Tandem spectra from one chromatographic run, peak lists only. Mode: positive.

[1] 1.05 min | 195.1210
195.1210 100
136.0473 43
135.0440 16
58.0656 13
103.0969 5
59.0691 5

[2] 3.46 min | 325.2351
177.0740 100
176.0708 82
325.2336 66
149.0597 51
150.0635 31
129.8331 15
239.2906 13
258.9891 13

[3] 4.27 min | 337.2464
337.2497 100
279.2405 34
126.0523 26
234.1819 25
212.2009 17
227.1429 16
209.1327 7
199.1479 5
330.7282 5
319.2392 4

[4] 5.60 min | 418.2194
119.0855 100
120.0888 98
121.0923 25
122.0961 3
68.0300 3
88.0613 3
76.9039 2

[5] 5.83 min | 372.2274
336.2505 100
372.2291 17
194.1154 11
281.7427 6
161.1182 6
216.1226 5
83.0012 4
74.9862 4
70.9950 4
66.9703 4

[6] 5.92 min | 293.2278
293.2306 100
151.1118 20
99.0805 20
81.0702 13
93.0696 13
179.1429 13
71.0858 11
95.0494 10
161.1325 10
95.0857 10

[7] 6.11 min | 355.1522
355.1518 100
319.2430 58
142.9384 35
320.1496 4
318.2399 3
107.0260 3
225.9249 3
226.2736 3
237.7667 3
73.0921 3

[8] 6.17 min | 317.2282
317.2286 100
98.9840 15
298.0403 7
61.9894 6
82.9152 6

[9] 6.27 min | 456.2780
155.0103 100
98.9842 49
156.0134 22
173.0209 14
229.0479 9
69.0699 6
296.0433 5
219.2668 5
151.9999 5
57.0702 5

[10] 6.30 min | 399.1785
399.1786 100
296.2951 75
119.0854 45
142.9384 22
194.9347 4
64.9777 4
274.1288 4
195.8457 4
366.9063 4
239.2339 3

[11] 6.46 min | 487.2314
487.2310 100
142.9387 15
367.2822 5
282.7088 4
71.0441 3
114.9051 3
206.9382 3
323.2416 3

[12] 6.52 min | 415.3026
119.0856 100
415.3029 45
115.0366 14
226.0860 5
186.7812 5

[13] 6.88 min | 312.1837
84.9598 100
284.1893 94
312.1843 92
302.1997 64
102.9702 25
198.2029 9
199.1711 8
65.9183 6

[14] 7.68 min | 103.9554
62.9294 100
58.0656 19
97.0074 4
60.0811 4

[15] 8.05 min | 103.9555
62.9294 100
58.0656 15
60.0811 4

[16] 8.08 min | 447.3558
447.3553 100
191.1156 33
210.1103 20
340.4118 9
82.9055 7
79.0964 5

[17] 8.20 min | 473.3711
473.3707 100
210.1099 32
191.1153 29
64.9777 22
200.9525 22
162.0731 3
61.9061 3
163.8354 3

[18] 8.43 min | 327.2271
286.3009 100
285.2974 46
327.2265 36
88.0757 5
57.0704 4
314.9682 4
71.0566 3
284.2965 3
241.9566 3

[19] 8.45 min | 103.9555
62.9294 100
58.0655 14
60.0811 3

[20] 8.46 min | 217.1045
80.9480 100
217.1051 58
90.9766 23
126.1131 7

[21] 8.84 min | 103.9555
62.9294 100
58.0656 9
60.0811 3

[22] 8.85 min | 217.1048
80.9480 100
217.1047 61
90.9766 23
180.8990 4
97.8823 4
201.1616 4

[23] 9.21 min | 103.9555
62.9295 100
58.0655 13
60.0812 4

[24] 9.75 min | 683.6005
143.0161 100
55.0183 64
89.0055 36
115.0213 32
161.0270 6
383.1257 5
73.0286 5

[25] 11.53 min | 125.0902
125.0903 100
107.2317 7
68.1642 7
82.4261 6
58.8570 6
56.1480 5

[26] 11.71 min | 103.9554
62.9294 100

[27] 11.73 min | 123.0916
123.0915 100
82.0650 2
83.0606 2
56.9100 1

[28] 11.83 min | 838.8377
226.9514 100
158.9642 48
90.9766 36
362.9271 14
430.9156 12
226.9743 5
91.8689 4
430.1284 4
294.9384 4
241.7886 4

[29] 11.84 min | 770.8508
226.9513 100
158.9642 67
90.9766 58
362.9278 21
430.9119 8
226.9718 8
615.9630 6
294.9370 6
557.5591 5
459.1500 5

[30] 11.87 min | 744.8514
200.9518 100
64.9778 41
336.9253 18
90.9770 9
226.9528 7
220.8363 7
162.0758 7

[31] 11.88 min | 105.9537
64.9276 100
97.0076 26
78.9971 5
105.9536 2

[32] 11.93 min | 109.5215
87.0040 100
77.9989 12
67.9352 9
96.0092 8
86.0064 6
72.9373 5
90.9476 3
68.9429 3

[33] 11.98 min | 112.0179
70.9420 100
89.0019 64
88.9524 57
98.0072 34
106.9628 14
88.0042 8
71.9405 6
97.0095 4

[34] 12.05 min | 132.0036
72.9374 100
122.0192 83
113.9636 66
90.9477 62
99.0032 40
88.0042 39
62.9294 35
90.9032 35
121.9661 28
97.0093 26

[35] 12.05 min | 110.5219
87.0041 100
77.9989 15
88.0041 9
96.0092 7
72.9373 6
90.9476 4
97.0095 4

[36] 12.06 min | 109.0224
67.9352 100
87.0040 72
86.0064 63
72.9374 11
90.9476 9
96.0092 7
95.0116 7
77.0012 7
77.9989 7
68.9430 5

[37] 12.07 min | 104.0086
97.0076 100
62.9294 28
78.9972 15
99.0033 6
60.9869 5

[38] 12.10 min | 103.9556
97.0076 100
62.9294 20
78.9972 14
99.0032 6
60.9869 5

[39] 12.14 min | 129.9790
87.0041 100
113.9637 30
97.0076 16
96.0093 12
88.9525 11
77.9989 8
111.9682 5
70.9421 5
86.0064 4
106.9629 3

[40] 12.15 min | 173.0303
150.0142 100
122.0192 62
149.9403 20
132.0035 14
99.0033 7
90.9033 6
131.9738 5
131.9294 4
97.0075 3
149.9852 3

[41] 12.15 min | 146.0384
122.0192 100
123.0228 69
123.9642 54
124.0148 39
121.9659 18
122.9709 15
97.0075 13
118.9670 13
64.9276 9
102.9892 7

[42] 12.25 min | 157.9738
125.0025 100
97.0076 46
106.9920 41
78.9971 8
75.9358 3
148.0176 3
128.9510 3
134.9726 3
116.9617 2
129.9783 2

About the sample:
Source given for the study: environmental samples
Instrument: Q Exactive
Method: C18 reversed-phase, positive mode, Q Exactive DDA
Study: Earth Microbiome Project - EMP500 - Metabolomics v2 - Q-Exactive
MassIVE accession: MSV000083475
